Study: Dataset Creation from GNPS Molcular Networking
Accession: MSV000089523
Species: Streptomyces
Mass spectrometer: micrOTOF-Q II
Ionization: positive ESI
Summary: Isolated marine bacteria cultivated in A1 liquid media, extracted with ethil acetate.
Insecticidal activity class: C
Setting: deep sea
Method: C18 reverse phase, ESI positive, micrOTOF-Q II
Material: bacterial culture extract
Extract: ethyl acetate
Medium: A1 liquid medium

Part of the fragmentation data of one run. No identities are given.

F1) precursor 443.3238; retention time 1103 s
105.0770:0.08 107.0819:0.05 115.0508:0.06 147.0923:0.09 329.0977:0.05 343.2454:0.05 396.2819:0.08 425.3013:0.07 441.3328:0.05 443.3257:1.00

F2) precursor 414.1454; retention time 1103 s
95.0802:0.12 105.0636:0.16 107.0835:0.26 121.0991:0.15 277.0949:0.57 278.0948:0.33 343.2916:0.12 397.3120:0.22 412.2953:0.40 414.1440:1.00

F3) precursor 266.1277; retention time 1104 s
91.0611:0.24 105.0676:0.67 115.0555:0.28 116.0560:0.52 118.0673:0.26 125.0230:0.32 140.0535:0.28 147.0655:0.33 264.0942:0.28 266.1277:1.00

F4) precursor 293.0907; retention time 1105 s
128.0463:0.05 146.0620:0.05 205.0797:0.13 251.0819:0.23 252.0794:0.05 261.0631:0.18 262.0650:0.04 279.0751:1.00 280.0777:0.21 293.0911:0.40

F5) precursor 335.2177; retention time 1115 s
96.0390:0.16 105.0664:0.06 130.0619:0.07 272.1290:0.04 284.0968:0.04 286.1411:0.09 304.1565:0.05 317.2121:0.06 333.1582:0.11 335.2204:1.00

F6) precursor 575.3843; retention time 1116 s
96.0759:0.06 279.1910:0.03 281.2130:0.05 394.3096:0.20 395.3194:0.08 396.3212:0.12 412.3219:0.05 557.3812:0.06 558.3636:0.04 575.3807:1.00

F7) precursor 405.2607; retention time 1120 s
95.0805:0.03 103.0476:0.03 105.0668:0.06 309.2592:0.15 337.2502:0.10 355.2637:0.32 370.3066:0.10 373.2696:0.36 391.2810:0.08 405.2612:1.00

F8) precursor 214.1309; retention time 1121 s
93.0654:0.03 101.9967:1.00 103.0001:0.10 103.9954:0.16 107.0392:0.05 112.0357:0.04 114.0825:0.03 115.0557:0.08 120.0357:0.04 127.0500:0.04

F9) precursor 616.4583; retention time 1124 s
117.0885:0.29 291.2131:0.43 349.2544:0.22 367.2622:0.16 371.3308:0.35 415.2540:0.14 425.3120:0.15 599.4370:0.95 600.4419:0.18 616.4544:1.00

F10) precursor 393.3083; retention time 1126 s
105.0650:0.45 130.0637:0.72 309.2573:1.00 310.2614:0.54 337.2572:0.30 355.2649:0.85 356.2693:0.32 373.2773:0.37 376.2548:0.87 391.2689:0.98

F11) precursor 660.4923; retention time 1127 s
105.0757:0.26 117.0880:0.37 277.1045:0.34 291.2144:0.44 319.2276:0.76 407.2857:0.37 643.4654:1.00 644.4883:0.56 645.4659:0.44 658.4960:0.23

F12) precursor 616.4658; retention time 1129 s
117.0879:0.07 291.2180:0.05 319.2237:1.00 320.2310:0.17 321.2392:0.04 541.3877:0.02 599.4332:0.14 600.4434:0.06 614.3469:0.02 616.4581:0.13

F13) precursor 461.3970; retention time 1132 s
91.0512:0.81 105.0677:1.00 256.0944:0.73 273.1114:0.57 287.0883:0.70 314.1472:0.57 318.1729:0.67 427.2845:0.93 443.1751:0.98 459.3240:0.61

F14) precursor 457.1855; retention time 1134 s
105.0704:0.02 185.0804:0.02 314.1278:1.00 315.1348:0.20 316.1252:0.02 319.1032:0.04 342.1210:0.34 343.1212:0.07 344.1277:0.03 455.1634:0.03

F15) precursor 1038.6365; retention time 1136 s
300.1817:0.06 371.2202:0.08 381.2518:0.04 399.2470:0.05 470.2903:0.07 496.3008:0.04 551.3528:0.05 640.3776:0.08 641.3842:0.04 1038.6306:1.00

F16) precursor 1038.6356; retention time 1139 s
300.1792:0.09 357.1988:0.05 371.2201:0.07 399.2477:0.05 428.2357:0.07 452.2903:0.07 470.2859:0.07 541.3301:0.05 640.3915:0.07 1038.6326:1.00

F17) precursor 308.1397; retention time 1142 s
117.0639:0.24 118.0630:0.26 121.0320:1.00 132.0371:0.24 145.0531:0.40 258.1137:0.23 276.1480:0.29 280.1405:0.60 289.0903:0.28 292.1084:0.23

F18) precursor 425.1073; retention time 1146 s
280.1411:0.58 281.1458:0.20 308.1347:0.30 309.1498:0.09 367.0597:0.34 368.0689:0.11 371.2860:0.09 410.0801:0.14 423.3104:0.31 425.1074:1.00

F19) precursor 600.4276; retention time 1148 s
105.0680:0.79 329.1215:0.70 377.1081:0.43 383.2109:0.51 385.1644:0.48 419.2124:0.51 448.1956:0.45 493.3268:0.43 583.3573:0.64 598.3123:1.00

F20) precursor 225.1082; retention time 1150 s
103.0555:0.03 115.0527:1.00 116.0567:0.11 140.0505:0.08 152.0608:0.03 168.0679:0.06 169.0835:0.05 178.0664:0.03 206.0786:0.10 207.0928:0.04

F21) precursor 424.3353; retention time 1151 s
99.0765:0.07 280.1412:0.15 335.2712:0.24 336.2728:0.11 353.2816:1.00 354.2815:0.23 371.2936:0.51 372.2938:0.14 373.2944:0.08 407.2933:0.12

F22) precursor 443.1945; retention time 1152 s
267.0908:0.08 268.0979:0.11 269.1063:0.10 270.1107:0.04 295.0924:0.03 313.0930:0.03 411.1716:0.05 425.1870:0.15 426.1886:0.05 443.1955:1.00

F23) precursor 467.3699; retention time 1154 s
105.0675:1.00 107.0839:0.22 109.0897:0.20 274.0992:0.21 294.0835:0.22 416.1110:0.21 429.2854:0.21 450.1638:0.21 465.1756:0.74 465.2981:0.79

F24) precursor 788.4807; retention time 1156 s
105.0682:0.51 310.1926:0.09 340.0962:0.09 357.1973:0.10 361.2292:0.19 411.2255:0.08 603.5390:0.28 771.4520:0.34 772.4769:0.16 788.4774:1.00

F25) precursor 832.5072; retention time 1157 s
105.0612:0.78 278.0993:0.65 285.2392:0.47 443.1839:1.00 443.3094:0.56 444.2236:0.43 497.3321:0.42 498.2466:0.42 817.5053:0.43 832.5051:0.50

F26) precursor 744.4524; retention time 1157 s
105.0664:0.43 361.2342:0.12 405.2982:0.42 406.2888:0.14 727.4182:0.31 728.4220:0.19 741.2143:0.08 741.4597:0.06 742.3925:0.07 744.4526:1.00

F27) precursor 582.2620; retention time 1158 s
255.0906:0.08 256.1033:0.12 283.0808:0.12 284.0894:0.11 288.0886:0.12 302.1024:0.32 303.1074:0.07 445.2114:1.00 446.2119:0.31 447.2136:0.07

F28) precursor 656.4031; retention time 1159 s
105.0663:0.38 278.1019:0.26 349.0961:0.14 361.2355:0.27 535.3237:0.14 638.3284:0.18 639.3691:0.83 640.3786:0.22 654.2965:0.13 656.4061:1.00

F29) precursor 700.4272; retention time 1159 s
105.0682:0.28 313.0966:0.14 313.1689:0.16 361.2397:0.13 405.3034:0.13 490.2869:0.14 683.3920:0.32 684.4063:0.10 698.4861:0.15 700.4179:1.00

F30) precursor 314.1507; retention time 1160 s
115.0615:0.05 130.0783:0.04 162.0583:0.07 254.0902:0.22 255.2634:0.04 277.1370:0.07 282.2611:0.05 296.1403:0.06 312.1697:0.04 314.1487:1.00
